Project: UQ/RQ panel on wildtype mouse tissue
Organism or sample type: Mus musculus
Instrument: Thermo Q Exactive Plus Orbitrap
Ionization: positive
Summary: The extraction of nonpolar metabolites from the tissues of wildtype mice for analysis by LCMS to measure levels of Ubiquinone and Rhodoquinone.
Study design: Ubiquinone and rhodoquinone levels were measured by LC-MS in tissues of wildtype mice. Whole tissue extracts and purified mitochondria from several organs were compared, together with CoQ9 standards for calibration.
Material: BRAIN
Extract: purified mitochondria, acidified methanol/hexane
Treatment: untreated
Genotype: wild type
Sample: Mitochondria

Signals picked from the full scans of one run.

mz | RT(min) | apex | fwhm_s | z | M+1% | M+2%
719.694 | 0.46 | 5.7e4 | 0 | - | - | -
794.719 | 0.46 | 4.4e4 | 1 | - | - | -
703.692 | 0.47 | 6.8e4 | 3 | - | - | -
882.767 | 0.47 | 5.5e4 | 2 | - | - | -
818.583 | 0.47 | 1.0e5 | 2 | - | - | -
745.851 | 0.47 | 5.1e4 | 2 | - | - | -
754.364 | 0.47 | 4.3e4 | 1 | - | - | -
697.219 | 0.47 | 6.3e4 | 1 | - | - | -
620.433 | 0.47 | 4.4e4 | 1 | - | - | -
878.572 | 0.47 | 8.5e4 | 3 | - | - | -
734.290 | 0.47 | 8.1e4 | 1 | - | - | -
801.689 | 0.47 | 1.7e5 | 3 | - | - | -
858.735 | 0.47 | 1.6e5 | 3 | - | - | -
760.300 | 0.47 | 1.3e5 | 2 | - | - | -
718.285 | 0.47 | 7.6e4 | 2 | - | - | -
898.726 | 0.48 | 1.5e5 | 2 | 1 | 55 | -
700.528 | 0.48 | 1.3e5 | 3 | - | - | -
829.716 | 0.48 | 1.1e5 | 3 | - | - | -
976.773 | 0.48 | 1.0e5 | 2 | - | - | -
924.739 | 0.48 | 9.4e4 | 2 | - | - | -
760.219 | 0.48 | 9.0e4 | 1 | - | - | -
912.749 | 0.48 | 6.7e4 | 2 | - | - | -
951.764 | 0.48 | 6.3e4 | 1 | - | - | -
765.533 | 0.48 | 1.2e5 | 2 | - | - | -
886.740 | 0.48 | 1.1e5 | 3 | - | - | -
872.714 | 0.48 | 9.5e4 | 3 | - | - | -
900.294 | 0.48 | 9.0e4 | 3 | - | - | -
714.550 | 0.48 | 8.8e4 | 1 | - | - | -
887.732 | 0.48 | 5.3e4 | 1 | - | - | -
706.534 | 0.48 | 1.7e5 | 4 | 1 | 53 | -
855.570 | 0.48 | 1.5e5 | 3 | 1 | 71 | -
952.771 | 0.48 | 1.5e5 | 2 | 1 | 48 | -
644.242 | 0.48 | 1.1e5 | 4 | - | - | -
776.182 | 0.48 | 9.9e4 | 1 | - | - | -
768.182 | 0.48 | 9.1e4 | 2 | - | - | -
658.255 | 0.48 | 8.8e4 | 3 | - | - | -
876.735 | 0.48 | 8.2e4 | 2 | - | - | -
725.529 | 0.48 | 1.9e5 | 3 | - | - | -
792.249 | 0.48 | 1.4e5 | 4 | - | - | -
667.245 | 0.48 | 1.3e5 | 1 | - | - | -
792.309 | 0.48 | 1.3e5 | 1 | - | - | -
859.737 | 0.48 | 1.1e5 | 1 | - | - | -
950.758 | 0.48 | 1.1e5 | 2 | - | - | -
903.750 | 0.48 | 9.8e4 | 2 | - | - | -
752.845 | 0.48 | 8.7e4 | 2 | - | - | -
630.543 | 0.48 | 7.5e4 | 1 | - | - | -
716.545 | 0.48 | 7.3e4 | 2 | - | - | -
654.550 | 0.48 | 7.2e4 | 2 | - | - | -
758.233 | 0.48 | 5.5e4 | 2 | - | - | -
662.201 | 0.48 | 5.2e4 | 1 | - | - | -
688.535 | 0.48 | 4.4e4 | 1 | - | - | -
818.574 | 0.48 | 1.6e5 | 2 | 1 | 49 | -
703.555 | 0.48 | 1.4e5 | 3 | - | - | -
803.576 | 0.48 | 1.4e5 | 3 | - | - | -
704.551 | 0.48 | 1.4e5 | 2 | - | - | -
983.611 | 0.48 | 1.3e5 | 1 | - | - | -
885.751 | 0.48 | 1.2e5 | 3 | - | - | -
793.243 | 0.48 | 1.1e5 | 2 | - | - | -
714.543 | 0.48 | 8.5e4 | 2 | - | - | -
664.209 | 0.48 | 8.2e4 | 1 | - | - | -
753.851 | 0.48 | 8.2e4 | 2 | - | - | -
687.251 | 0.48 | 6.0e4 | 3 | - | - | -
721.238 | 0.49 | 1.8e5 | 3 | - | - | -
742.539 | 0.49 | 1.6e5 | 2 | - | - | -
997.675 | 0.49 | 1.6e5 | 1 | 1 | 65 | -
605.546 | 0.49 | 1.6e5 | 2 | 1 | 30 | -
638.558 | 0.49 | 9.2e4 | 1 | - | - | -
827.281 | 0.49 | 8.9e4 | 2 | - | - | -
880.575 | 0.49 | 8.2e4 | 1 | - | - | -
630.549 | 0.49 | 6.7e4 | 2 | - | - | -
676.523 | 0.49 | 6.1e4 | 2 | - | - | -
746.367 | 0.49 | 5.3e4 | 2 | - | - | -
719.207 | 0.49 | 1.7e5 | 1 | - | - | -
735.249 | 0.49 | 1.1e5 | 1 | - | - | -
958.593 | 0.49 | 9.2e4 | 1 | - | - | -
970.595 | 0.49 | 8.3e4 | 0 | - | - | -
730.299 | 0.49 | 5.4e4 | 1 | - | - | -
600.228 | 0.49 | 1.6e5 | 1 | 1 | 43 | -
649.196 | 0.49 | 1.6e5 | 1 | - | - | -
962.587 | 0.49 | 9.6e4 | 1 | - | - | -
749.875 | 0.49 | 5.2e4 | 1 | - | - | -
663.212 | 0.49 | 1.8e5 | 3 | - | - | -
696.226 | 0.49 | 1.1e5 | 4 | - | - | -
959.600 | 0.49 | 1.1e5 | 1 | - | - | -
629.181 | 0.49 | 5.9e4 | 1 | - | - | -
828.551 | 0.49 | 6.1e4 | 1 | - | - | -
719.683 | 0.49 | 5.3e4 | 2 | - | - | -
610.335 | 0.49 | 4.4e4 | 1 | - | - | -
906.600 | 0.50 | 1.3e5 | 1 | - | - | -
902.574 | 0.50 | 7.5e4 | 1 | - | - | -
729.215 | 0.50 | 7.0e4 | 1 | - | - | -
626.521 | 0.50 | 5.9e4 | 1 | - | - | -
601.836 | 0.50 | 5.4e4 | 1 | 2 | 88 | -
651.192 | 0.50 | 5.1e4 | 0 | - | - | -
859.540 | 0.50 | 6.3e4 | 1 | - | - | -
670.136 | 0.50 | 5.2e4 | 0 | - | - | -
747.250 | 0.50 | 9.7e4 | 1 | - | - | -
760.296 | 0.50 | 1.5e5 | 2 | - | - | -
657.232 | 0.50 | 1.1e5 | 0 | - | - | -
725.257 | 0.50 | 1.0e5 | 1 | - | - | -
963.356 | 0.50 | 9.1e4 | 0 | - | - | -
606.194 | 0.50 | 8.4e4 | 1 | - | - | -
658.242 | 0.50 | 7.6e4 | 1 | - | - | -
652.204 | 0.50 | 6.5e4 | 1 | - | - | -
978.610 | 0.50 | 5.9e4 | 3 | - | - | -
660.191 | 0.50 | 5.7e4 | 0 | 2 | 61 | -
691.189 | 0.50 | 5.5e4 | 1 | - | - | -
940.367 | 0.50 | 1.4e5 | 1 | - | - | -
674.242 | 0.50 | 5.6e4 | 1 | - | - | -
671.118 | 0.50 | 4.8e4 | 0 | - | - | -
804.304 | 0.50 | 4.4e4 | 1 | - | - | -
611.191 | 0.50 | 4.0e4 | 1 | - | - | -
855.330 | 0.51 | 1.4e5 | 2 | - | - | -
637.200 | 0.51 | 9.0e4 | 1 | - | - | -
612.267 | 0.51 | 7.0e4 | 1 | - | - | -
810.308 | 0.51 | 6.3e4 | 1 | - | - | -
629.714 | 0.51 | 4.6e4 | 1 | - | - | -
997.384 | 0.51 | 1.4e5 | 1 | - | - | -
991.349 | 0.51 | 1.3e5 | 2 | - | - | -
704.243 | 0.51 | 1.2e5 | 1 | 1 | 46 | -
737.564 | 0.51 | 1.1e5 | 2 | - | - | -
683.226 | 0.51 | 1.1e5 | 1 | - | - | -
756.255 | 0.51 | 1.0e5 | 2 | - | - | -
696.757 | 0.51 | 9.2e4 | 1 | - | - | -
675.227 | 0.51 | 8.7e4 | 1 | 1 | 66 | -
934.345 | 0.51 | 6.4e4 | 0 | - | - | -
637.340 | 0.51 | 5.2e4 | 2 | - | - | -
688.763 | 0.51 | 3.9e4 | 1 | - | - | -
848.341 | 0.51 | 1.8e5 | 1 | 2 | 86 | -
696.266 | 0.51 | 1.5e5 | 1 | - | - | -
819.823 | 0.51 | 1.2e5 | 1 | 2 | 141 | -
988.649 | 0.51 | 1.0e5 | 2 | 1 | 57 | -
996.901 | 0.51 | 8.8e4 | 1 | - | - | -
999.003 | 0.51 | 7.1e4 | 2 | - | - | -
688.270 | 0.51 | 4.2e4 | 1 | - | - | -
796.327 | 0.51 | 1.4e5 | 1 | 2 | 82 | -
775.553 | 0.51 | 6.8e4 | 1 | - | - | -
926.365 | 0.51 | 6.8e4 | 1 | - | - | -
964.633 | 0.51 | 6.0e4 | 2 | - | - | -
871.964 | 0.51 | 5.4e4 | 2 | - | - | -
704.742 | 0.51 | 4.3e4 | 1 | 2 | 123 | -
994.688 | 0.51 | 1.3e5 | 2 | - | - | -
767.317 | 0.51 | 1.3e5 | 1 | 2 | 85 | -
897.353 | 0.51 | 1.2e5 | 1 | 1 | 75 | -
919.319 | 0.51 | 8.9e4 | 1 | - | - | -
802.573 | 0.51 | 6.9e4 | 1 | - | - | -
992.005 | 0.51 | 6.3e4 | 1 | 3 | 101 | -
962.627 | 0.51 | 5.3e4 | 2 | - | - | -
698.313 | 0.51 | 5.0e4 | 1 | - | - | -
930.362 | 0.52 | 1.6e5 | 1 | - | - | -
981.371 | 0.52 | 1.5e5 | 1 | - | - | -
759.267 | 0.52 | 1.3e5 | 2 | - | - | -
667.734 | 0.52 | 1.2e5 | 1 | 2 | 68 | -
737.786 | 0.52 | 1.1e5 | 2 | 1 | 53 | -
728.279 | 0.52 | 9.5e4 | 1 | 2 | 52 | -
927.365 | 0.52 | 8.5e4 | 1 | - | - | -
856.839 | 0.52 | 7.5e4 | 1 | - | - | -
987.632 | 0.52 | 5.9e4 | 2 | - | - | -
617.727 | 0.52 | 4.2e4 | 1 | - | - | -
972.372 | 0.52 | 1.6e5 | 1 | 2 | 84 | -
847.332 | 0.52 | 1.5e5 | 1 | - | - | -
726.785 | 0.52 | 1.3e5 | 1 | - | - | -
861.316 | 0.52 | 1.2e5 | 1 | 2 | 58 | -
715.800 | 0.52 | 1.1e5 | 1 | 1 | 49 | -
980.350 | 0.52 | 1.0e5 | 1 | - | - | -
999.498 | 0.52 | 6.9e4 | 2 | - | - | -
764.221 | 0.52 | 6.8e4 | 1 | - | - | -
966.880 | 0.52 | 6.0e4 | 1 | - | - | -
970.422 | 0.52 | 5.8e4 | 1 | - | - | -
721.296 | 0.52 | 5.5e4 | 2 | - | - | -
855.819 | 0.52 | 4.2e4 | 1 | - | - | -
745.417 | 0.52 | 4.0e4 | 1 | - | - | -
715.100 | 0.52 | 1.8e5 | 1 | - | - | -
727.789 | 0.52 | 1.8e5 | 1 | - | - | -
692.266 | 0.52 | 1.1e5 | 1 | - | - | -
625.206 | 0.52 | 9.1e4 | 1 | - | - | -
636.328 | 0.52 | 8.7e4 | 2 | - | - | -
618.735 | 0.52 | 7.6e4 | 1 | 1 | 46 | -
995.687 | 0.52 | 7.6e4 | 2 | 1 | 97 | -
732.332 | 0.52 | 7.5e4 | 1 | - | - | -
897.854 | 0.52 | 7.1e4 | 1 | 2 | 129 | -
677.211 | 0.52 | 6.5e4 | 1 | - | - | -
622.714 | 0.52 | 5.2e4 | 1 | - | - | -
808.810 | 0.52 | 4.0e4 | 1 | - | - | -
856.336 | 0.52 | 1.2e5 | 1 | - | - | -
872.964 | 0.52 | 6.5e4 | 1 | 2 | 81 | -
884.954 | 0.52 | 6.0e4 | 2 | - | - | -
625.718 | 0.52 | 5.4e4 | 1 | - | - | -
985.662 | 0.52 | 1.2e5 | 2 | 1 | 82 | -
940.634 | 0.52 | 4.3e4 | 2 | - | - | -
761.288 | 0.52 | 4.6e4 | 1 | - | - | -
772.572 | 0.53 | 8.3e4 | 2 | - | - | -
855.575 | 0.53 | 3.8e4 | 1 | - | - | -
768.786 | 0.53 | 5.9e4 | 2 | - | - | -
776.787 | 0.53 | 5.5e4 | 1 | - | - | -
685.208 | 0.53 | 5.1e4 | 1 | - | - | -
831.562 | 0.53 | 4.9e4 | 2 | - | - | -
619.158 | 0.53 | 1.6e5 | 1 | - | - | -
735.290 | 0.53 | 1.5e5 | 0 | - | - | -
635.143 | 0.53 | 1.3e5 | 2 | 1 | 29 | -
738.553 | 0.53 | 5.6e4 | 3 | - | - | -
840.568 | 0.53 | 5.3e4 | 1 | - | - | -
767.236 | 0.53 | 5.1e4 | 1 | - | - | -
731.874 | 0.53 | 4.8e4 | 1 | - | - | -
610.180 | 0.53 | 4.2e4 | 1 | - | - | -
779.275 | 0.53 | 6.4e4 | 2 | - | - | -
986.636 | 0.53 | 6.3e4 | 1 | - | - | -
875.728 | 0.53 | 6.0e4 | 1 | - | - | -
757.256 | 0.53 | 5.7e4 | 1 | - | - | -
858.731 | 0.53 | 4.0e4 | 1 | - | - | -
835.596 | 0.53 | 1.6e5 | 1 | - | - | -
776.855 | 0.53 | 7.5e4 | 1 | - | - | -
820.589 | 0.53 | 7.1e4 | 1 | - | - | -
805.563 | 0.53 | 5.0e4 | 1 | - | - | -
611.190 | 0.53 | 4.1e4 | 1 | - | - | -
766.259 | 0.53 | 4.0e4 | 2 | - | - | -
620.173 | 0.53 | 3.7e4 | 1 | - | - | -
812.598 | 0.54 | 1.4e5 | 1 | - | - | -
830.580 | 0.54 | 1.1e5 | 1 | - | - | -
832.590 | 0.54 | 1.0e5 | 1 | - | - | -
702.266 | 0.54 | 7.8e4 | 1 | - | - | -
927.761 | 0.54 | 7.0e4 | 1 | - | - | -
859.529 | 0.54 | 5.6e4 | 1 | - | - | -
860.519 | 0.54 | 4.8e4 | 1 | - | - | -
606.198 | 0.54 | 4.3e4 | 3 | - | - | -
707.225 | 0.54 | 4.1e4 | 0 | - | - | -
907.593 | 0.54 | 4.0e4 | 1 | - | - | -
902.573 | 0.54 | 7.7e4 | 1 | 1 | 55 | -
922.382 | 0.54 | 1.6e5 | 1 | - | - | -
671.117 | 0.54 | 9.4e4 | 1 | 1 | 36 | 66
666.248 | 0.54 | 3.8e4 | 2 | - | - | -
788.310 | 0.55 | 1.2e5 | 1 | - | - | -
655.145 | 0.55 | 1.1e5 | 2 | 1 | 25 | 49
708.257 | 0.55 | 7.4e4 | 1 | - | - | -
792.306 | 0.55 | 7.0e4 | 1 | - | - | -
748.283 | 0.55 | 3.8e4 | 1 | - | - | -
782.313 | 0.55 | 3.7e4 | 1 | - | - | -
626.253 | 0.55 | 1.8e5 | 3 | - | - | -
612.125 | 0.55 | 1.6e5 | 1 | 1 | 24 | 57
625.293 | 0.55 | 7.5e4 | 1 | - | - | -
621.178 | 0.55 | 4.1e4 | 1 | - | - | -
728.251 | 0.55 | 8.7e4 | 1 | - | - | -
700.172 | 0.55 | 8.1e4 | 1 | - | - | -
641.171 | 0.55 | 4.6e4 | 1 | - | - | -
650.199 | 0.55 | 4.3e4 | 1 | - | - | -
634.114 | 0.55 | 4.2e4 | 1 | - | - | -
627.269 | 0.55 | 3.7e4 | 2 | 1 | 34 | -
625.187 | 0.55 | 1.3e5 | 2 | - | - | -
689.211 | 0.55 | 5.6e4 | 2 | - | - | -
820.519 | 0.56 | 5.5e4 | 3 | 1 | 71 | -
627.163 | 0.56 | 3.8e4 | 2 | - | - | -
881.511 | 0.56 | 5.2e4 | 4 | - | - | -
713.065 | 0.56 | 5.1e4 | 1 | - | - | -
711.070 | 0.56 | 4.4e4 | 1 | - | - | -
858.539 | 0.57 | 1.7e5 | 2 | - | - | -
715.067 | 0.57 | 4.0e4 | 1 | - | - | -
911.555 | 0.57 | 8.7e4 | 5 | - | - | -
931.525 | 0.57 | 4.5e4 | 3 | 1 | 48 | -
788.519 | 0.57 | 1.3e5 | 2 | - | - | -
859.542 | 0.57 | 1.1e5 | 4 | - | - | -
910.549 | 0.58 | 1.6e5 | 4 | - | - | -
816.539 | 0.58 | 6.9e4 | 9 | - | - | -
874.484 | 0.58 | 4.2e4 | 7 | - | - | -
850.491 | 0.58 | 4.5e4 | 5 | 1 | 53 | -
813.541 | 0.59 | 1.1e5 | 7 | - | - | -
758.224 | 0.59 | 8.6e4 | 10 | - | - | -
925.509 | 0.59 | 8.1e4 | 7 | - | - | -
924.500 | 0.59 | 4.1e4 | 4 | - | - | -
857.524 | 0.59 | 3.9e4 | 5 | - | - | -
807.586 | 0.59 | 6.2e4 | 1 | - | - | -
600.250 | 0.59 | 4.2e4 | 5 | 1 | 55 | -
835.520 | 0.59 | 1.2e5 | 4 | - | - | -
866.457 | 0.59 | 9.8e4 | 6 | - | - | -
789.544 | 0.59 | 6.5e4 | 2 | - | - | -
842.455 | 0.59 | 4.6e4 | 5 | - | - | -
926.525 | 0.59 | 3.9e4 | 4 | - | - | -
882.460 | 0.60 | 4.4e4 | 1 | - | - | -
877.559 | 0.60 | 4.4e4 | 6 | - | - | -
841.570 | 0.60 | 4.0e4 | 7 | - | - | -
710.325 | 0.60 | 4.0e4 | 3 | 1 | 37 | -
684.196 | 0.60 | 7.2e4 | 3 | - | - | -
941.474 | 0.60 | 6.2e4 | 5 | 1 | 63 | -
853.504 | 0.60 | 3.7e4 | 3 | - | - | -
859.521 | 0.61 | 8.7e4 | 3 | - | - | -
856.512 | 0.61 | 7.3e4 | 5 | - | - | -
869.458 | 0.61 | 4.6e4 | 4 | - | - | -
860.536 | 0.61 | 8.0e4 | 2 | - | - | -
880.507 | 0.61 | 5.8e4 | 4 | - | - | -
828.513 | 0.61 | 4.1e4 | 4 | 1 | 56 | -
876.560 | 0.61 | 8.7e4 | 7 | - | - | -
953.547 | 0.61 | 4.9e4 | 3 | - | - | -
822.485 | 0.61 | 4.0e4 | 4 | - | - | -
867.450 | 0.61 | 5.3e4 | 5 | - | - | -
860.521 | 0.62 | 7.8e4 | 8 | - | - | -
776.321 | 0.62 | 5.4e4 | 4 | - | - | -
664.344 | 0.62 | 1.4e5 | 3 | 1 | 42 | 22
952.537 | 0.62 | 9.4e4 | 2 | - | - | -
839.550 | 0.62 | 8.9e4 | 6 | - | - | -
928.595 | 0.62 | 6.0e4 | 4 | - | - | -
882.477 | 0.62 | 3.8e4 | 1 | - | - | -
625.518 | 0.62 | 1.3e5 | 10 | - | - | -
890.623 | 0.62 | 1.2e5 | 4 | - | - | -
749.522 | 0.62 | 9.8e4 | 7 | - | - | -
840.566 | 0.62 | 9.2e4 | 7 | - | - | -
868.462 | 0.62 | 8.7e4 | 7 | 1 | 59 | -
727.549 | 0.62 | 7.4e4 | 7 | - | - | -
886.560 | 0.62 | 7.3e4 | 8 | - | - | -
600.505 | 0.62 | 4.1e4 | 7 | 1 | 56 | -
903.593 | 0.63 | 5.7e4 | 1 | - | - | -
658.389 | 0.63 | 4.3e4 | 2 | - | - | -
907.617 | 0.63 | 5.0e4 | 2 | - | - | -
902.571 | 0.63 | 8.9e4 | 5 | - | - | -
802.567 | 0.63 | 8.6e4 | 10 | 1 | 60 | -
768.783 | 0.63 | 7.4e4 | 5 | - | - | -
769.848 | 0.63 | 4.4e4 | 3 | - | - | -
751.547 | 0.64 | 1.3e5 | 7 | - | - | -
867.464 | 0.64 | 4.3e4 | 2 | - | - | -
874.745 | 0.64 | 7.9e4 | 2 | - | - | -
852.499 | 0.64 | 7.5e4 | 7 | 1 | 47 | -
914.626 | 0.64 | 5.3e4 | 2 | - | - | -
797.588 | 0.64 | 8.2e4 | 10 | - | - | -
765.522 | 0.64 | 6.8e4 | 6 | - | - | -
805.562 | 0.64 | 6.4e4 | 5 | - | - | -
831.576 | 0.64 | 5.7e4 | 1 | - | - | -
700.529 | 0.64 | 4.0e4 | 7 | - | - | -
642.362 | 0.64 | 1.3e5 | 2 | 1 | 35 | -
626.519 | 0.64 | 6.3e4 | 9 | - | - | -
630.546 | 0.64 | 5.8e4 | 10 | - | - | -
610.181 | 0.64 | 4.2e4 | 4 | - | - | -
875.727 | 0.64 | 3.8e4 | 2 | - | - | -
885.551 | 0.65 | 1.9e5 | 11 | - | - | -
768.845 | 0.65 | 9.1e4 | 7 | - | - | -
776.854 | 0.65 | 8.6e4 | 5 | - | - | -
692.522 | 0.65 | 5.2e4 | 6 | - | - | -
714.544 | 0.65 | 3.8e4 | 5 | - | - | -
772.566 | 0.66 | 8.3e4 | 7 | - | - | -
820.605 | 0.66 | 7.4e4 | 7 | - | - | -
907.623 | 0.66 | 4.7e4 | 1 | - | - | -
738.545 | 0.66 | 6.2e4 | 5 | 1 | 58 | -
877.551 | 0.66 | 5.0e4 | 4 | - | - | -
856.530 | 0.66 | 4.7e4 | 2 | - | - | -
638.329 | 0.66 | 1.4e5 | 2 | 1 | 28 | -
783.405 | 0.66 | 7.4e4 | 1 | - | - | -
886.550 | 0.66 | 6.9e4 | 2 | - | - | -
645.305 | 0.66 | 5.1e4 | 1 | - | - | -
760.871 | 0.66 | 4.1e4 | 1 | - | - | -
833.244 | 0.66 | 4.0e4 | 8 | - | - | -
735.415 | 0.66 | 6.9e4 | 1 | - | - | -
830.556 | 0.67 | 1.3e5 | 4 | - | - | -
854.575 | 0.67 | 8.1e4 | 20 | - | - | -
776.788 | 0.67 | 6.3e4 | 4 | - | - | -
643.285 | 0.67 | 4.9e4 | 2 | - | - | -
693.377 | 0.67 | 4.1e4 | 2 | - | - | -
933.597 | 0.67 | 3.9e4 | 2 | - | - | -
759.224 | 0.67 | 5.8e4 | 9 | - | - | -
876.545 | 0.67 | 5.2e4 | 2 | - | - | -
731.874 | 0.67 | 4.6e4 | 6 | - | - | -
878.561 | 0.67 | 3.9e4 | 5 | - | - | -
929.575 | 0.67 | 3.8e4 | 2 | - | - | -
951.553 | 0.67 | 9.0e4 | 2 | 1 | 59 | -
911.596 | 0.67 | 6.5e4 | 1 | - | - | -
627.270 | 0.67 | 3.9e4 | 1 | - | - | -
935.582 | 0.67 | 6.3e4 | 3 | 1 | 67 | 50
859.526 | 0.67 | 5.6e4 | 1 | - | - | -
818.583 | 0.67 | 4.4e4 | 6 | - | - | -
812.600 | 0.67 | 1.7e5 | 3 | - | - | -
957.620 | 0.67 | 1.6e5 | 2 | 1 | 66 | -
898.620 | 0.67 | 1.4e5 | 2 | 1 | 61 | -
840.611 | 0.67 | 9.0e4 | 1 | - | - | -
738.548 | 0.67 | 5.8e4 | 2 | - | - | -
865.629 | 0.68 | 1.8e5 | 2 | 1 | 56 | 22
873.629 | 0.68 | 1.3e5 | 2 | - | - | -
903.571 | 0.68 | 7.7e4 | 3 | - | - | -
927.563 | 0.68 | 7.0e4 | 2 | - | - | -
943.553 | 0.68 | 5.8e4 | 2 | - | - | -
611.301 | 0.68 | 3.8e4 | 1 | - | - | -
858.536 | 0.68 | 5.3e4 | 1 | - | - | -
776.321 | 0.68 | 5.1e4 | 3 | - | - | -
692.369 | 0.68 | 1.2e5 | 2 | - | - | -
875.747 | 0.68 | 5.8e4 | 1 | - | - | -
870.612 | 0.68 | 5.0e4 | 1 | 1 | 66 | -
764.531 | 0.68 | 1.0e5 | 2 | 1 | 46 | -
980.601 | 0.68 | 7.8e4 | 2 | - | - | -
830.576 | 0.68 | 1.5e5 | 2 | 1 | 52 | -
785.418 | 0.68 | 8.6e4 | 2 | - | - | -
950.756 | 0.68 | 4.0e4 | 4 | 1 | 52 | -
953.563 | 0.69 | 1.5e5 | 2 | 1 | 51 | -
737.263 | 0.69 | 1.2e5 | 1 | 1 | 36 | 44
768.320 | 0.69 | 6.9e4 | 7 | - | - | -
655.352 | 0.69 | 5.7e4 | 1 | - | - | -
705.287 | 0.69 | 5.1e4 | 1 | - | - | -
717.332 | 0.69 | 5.1e4 | 2 | - | - | -
855.570 | 0.69 | 5.0e4 | 7 | - | - | -
670.323 | 0.69 | 4.4e4 | 2 | - | - | -
761.216 | 0.69 | 4.0e4 | 8 | - | - | -
832.591 | 0.69 | 1.4e5 | 7 | 1 | 47 | -
814.674 | 0.69 | 1.3e5 | 10 | - | - | -
669.335 | 0.69 | 8.1e4 | 1 | - | - | -
661.313 | 0.69 | 6.1e4 | 2 | 1 | 23 | -
677.287 | 0.69 | 5.6e4 | 2 | 1 | 46 | -
